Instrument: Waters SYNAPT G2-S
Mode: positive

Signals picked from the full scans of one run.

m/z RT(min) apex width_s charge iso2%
750.5189 12.15 5.7e2 28 - -
157.0435 12.15 5.1e2 90 - -
327.0777 12.15 4.3e2 53 - -
266.1572 12.15 3.8e2 45 - -
281.1858 12.15 3.5e2 40 - -
399.2496 12.15 3.0e2 33 - -
614.1818 12.15 3.0e2 25 - -
297.2166 12.23 1.0e3 218 - -
327.1995 12.23 6.5e2 88 - -
363.3086 12.23 3.9e2 88 - -
309.1664 12.23 3.4e2 65 - -
178.0055 12.23 3.0e2 53 - -
400.9837 12.23 2.8e2 60 - -
348.3273 12.28 5.7e2 28 - -
838.2299 12.28 4.4e2 121 - -
710.2033 12.28 4.3e2 93 - -
427.3905 12.28 4.3e2 53 - -
285.3345 12.28 3.9e2 65 - -
225.1459 12.28 3.9e2 25 - -
135.0802 12.28 3.5e2 77 - -
409.0608 12.28 2.9e2 41 - -
237.2317 12.28 2.4e2 45 - -
688.2052 12.36 7.5e2 37 - -
664.4516 12.36 6.1e2 117 - -
351.0906 12.36 3.9e2 48 - -
184.1690 12.36 3.1e2 53 - -
223.0639 12.36 3.0e2 33 - -
151.1152 12.36 2.8e2 48 - -
191.1069 12.36 2.8e2 23 - -
348.1574 12.36 2.7e2 61 - -
161.0602 12.36 2.6e2 57 - -
375.0974 12.42 1.0e3 85 - -
163.0605 12.42 9.4e2 15 - -
130.0508 12.42 6.0e2 33 - -
445.2626 12.42 5.7e2 278 - -
323.1977 12.42 5.4e2 88 - -
154.0864 12.42 5.4e2 234 - -
198.1847 12.42 3.2e2 57 - -
343.9915 12.42 2.9e2 48 - -
371.3256 12.48 6.5e2 77 - -
307.1970 12.48 4.5e2 40 - -
239.1473 12.48 4.1e2 48 - -
506.3148 12.48 3.5e2 137 - -
261.1951 12.48 3.3e2 28 - -
178.1232 12.48 3.0e2 65 - -
154.1225 12.48 2.9e2 48 - -
153.1023 12.48 2.8e2 32 - -
786.5953 12.48 2.6e2 37 - -
328.6952 12.56 9.1e2 28 2 -
418.0441 12.56 5.7e2 52 - -
109.1022 12.56 3.2e2 44 - -
220.1695 12.56 2.8e2 48 - -
209.9152 12.56 2.7e2 40 - -
221.1383 12.56 2.5e2 33 - -
200.1290 12.62 6.0e2 52 - -
210.1847 12.62 6.0e2 37 - -
196.8762 12.62 5.2e2 61 - -
280.1903 12.62 4.4e2 41 - -
118.0656 12.62 4.2e2 61 - -
477.2995 12.62 3.4e2 28 - -
297.0448 12.62 3.2e2 57 - -
139.1244 12.62 2.8e2 25 - -
384.2186 12.62 2.8e2 25 - -
251.1777 12.62 2.2e2 37 - -
296.2942 12.70 7.8e2 174 - -
209.1678 12.70 7.4e2 37 - -
144.9824 12.70 7.3e2 77 - -
237.1962 12.70 6.5e2 73 - -
170.1364 12.70 5.7e2 161 - -
253.1430 12.70 4.5e2 174 - -
219.1865 12.70 4.0e2 89 - -
462.2893 12.70 3.1e2 93 - -
371.0659 12.70 2.7e2 32 - -
252.1695 12.76 1.0e3 221 - -
196.8809 12.76 5.8e2 52 - -
164.0919 12.76 3.9e2 116 - -
495.0205 12.76 3.5e2 23 - -
226.2149 12.76 3.4e2 28 - -
176.1070 12.76 3.3e2 100 - -
293.1682 12.76 2.9e2 33 - -
195.1854 12.84 6.2e2 65 - -
236.1637 12.84 5.7e2 113 - -
170.1292 12.84 5.1e2 100 - -
503.1050 12.84 4.8e2 125 - -
112.1122 12.84 4.5e2 25 - -
214.1366 12.84 4.0e2 100 - -
376.9974 12.84 3.8e2 56 - -
148.0980 12.84 3.1e2 33 - -
169.9935 12.84 2.3e2 20 - -
146.9808 12.89 8.6e2 23 - -
283.0122 12.89 5.0e2 141 - -
182.9879 12.89 4.9e2 28 - -
251.0402 12.89 4.9e2 37 - -
689.1924 12.89 4.5e2 65 - -
414.1939 12.89 4.1e2 17 - -
306.3080 12.89 3.6e2 33 - -
430.0906 12.89 3.2e2 32 - -
139.9520 12.89 3.1e2 53 - -
259.2799 12.89 2.9e2 15 - -
518.2446 12.89 2.8e2 36 - -
503.2046 12.89 2.8e2 36 - -
351.0872 12.95 5.4e2 45 - -
209.1756 12.95 5.4e2 28 - -
298.1850 12.95 3.2e2 33 - -
225.1951 13.03 4.1e2 96 - -
384.0620 13.03 3.6e2 28 - -
121.1018 13.03 3.3e2 40 - -
486.4996 13.03 2.8e2 48 - -
160.1342 13.03 2.1e2 28 - -
340.1955 13.09 5.6e2 89 - -
181.9983 13.09 5.1e2 48 - -
212.2393 13.09 4.8e2 45 - -
284.9993 13.09 3.6e2 50 - -
151.0968 13.09 3.3e2 186 - -
361.0233 13.09 3.2e2 25 - -
188.9879 13.09 2.5e2 23 - -
158.9511 13.17 7.2e2 60 - -
613.1862 13.17 6.4e2 25 - -
173.1304 13.17 5.9e2 61 - -
290.1755 13.17 4.6e2 57 - -
721.4904 13.17 4.1e2 48 - -
171.1478 13.23 6.1e2 21 - -
751.2322 13.23 4.8e2 40 - -
324.3238 13.23 4.7e2 36 - -
237.1613 13.23 4.6e2 53 - -
399.2503 13.23 4.0e2 40 - -
413.2581 13.23 3.7e2 36 - -
432.2793 13.23 3.5e2 73 - -
234.1845 13.23 3.1e2 50 - -
786.5980 13.23 2.4e2 33 - -
184.1703 13.31 6.6e2 20 - -
489.2865 13.31 3.5e2 45 - -
424.3644 13.31 2.9e2 20 - -
349.0733 13.31 2.0e2 23 - -
223.0632 13.36 4.0e2 73 - -
452.9754 13.36 3.3e2 108 - -
191.0196 13.36 3.0e2 100 - -
459.2755 13.36 2.9e2 40 - -
136.0618 13.36 2.3e2 28 - -
477.0131 13.36 2.1e2 45 - -
262.1804 13.42 3.1e2 40 - -
722.5107 13.50 8.4e2 65 - -
283.1741 13.50 5.8e2 68 - -
325.2117 13.50 4.8e2 211 - -
489.0531 13.50 2.8e2 45 - -
209.1663 13.56 7.2e2 28 - -
204.1132 13.56 5.5e2 81 - -
212.1644 13.56 3.7e2 96 - -
430.0862 13.56 3.6e2 25 - -
564.3556 13.56 3.5e2 36 - -
249.1961 13.56 3.4e2 48 - -
175.1319 13.56 3.3e2 48 - -
125.0602 13.56 2.5e2 20 - -
307.0475 13.64 1.0e3 206 - -
233.9549 13.64 8.9e2 153 - -
195.0138 13.64 6.6e2 221 - -
327.0756 13.64 5.0e2 60 - -
177.1264 13.64 2.7e2 69 - -
751.2249 13.70 9.6e2 36 - -
332.9528 13.70 7.0e2 40 - -
413.2690 13.70 5.7e2 28 - -
231.2507 13.70 5.0e2 146 - -
415.2521 13.70 4.3e2 101 - -
763.2288 13.70 4.3e2 33 - -
170.1345 13.70 3.8e2 53 - -
225.1460 13.70 3.2e2 45 - -
361.0263 13.70 3.0e2 53 - -
612.1902 13.78 7.1e2 40 - -
187.1266 13.78 3.6e2 126 - -
151.1167 13.78 3.3e2 28 - -
506.3162 13.78 3.1e2 41 - -
179.0356 13.78 2.3e2 40 - -
107.0860 13.78 2.0e2 25 - -
401.2362 13.83 6.5e2 211 - -
401.0335 13.83 5.3e2 65 - -
309.1883 13.83 3.9e2 56 - -
224.1638 13.83 3.9e2 165 - -
236.9287 13.83 3.1e2 36 - -
371.0617 13.83 2.9e2 52 - -
409.0585 13.83 2.9e2 25 - -
381.0230 13.83 2.2e2 33 - -
236.1644 13.89 5.6e2 36 - -
763.2021 13.89 4.8e2 41 - -
363.3094 13.89 3.5e2 65 - -
112.8962 13.89 3.4e2 202 - -
234.1868 13.89 2.9e2 36 - -
139.1237 13.89 2.7e2 45 - -
418.0483 13.97 6.2e2 28 - -
351.0971 13.97 3.8e2 60 - -
328.2122 13.97 3.4e2 43 - -
223.0081 13.97 2.5e2 36 - -
145.0998 13.97 2.3e2 28 - -
154.9828 14.03 8.7e2 85 - -
219.0502 14.03 8.4e2 238 - -
223.0451 14.03 6.6e2 120 - -
181.1587 14.03 6.0e2 65 - -
237.1587 14.03 5.5e2 32 - -
348.3263 14.03 5.2e2 101 - -
181.9988 14.11 4.6e2 93 - -
361.0230 14.11 4.3e2 32 - -
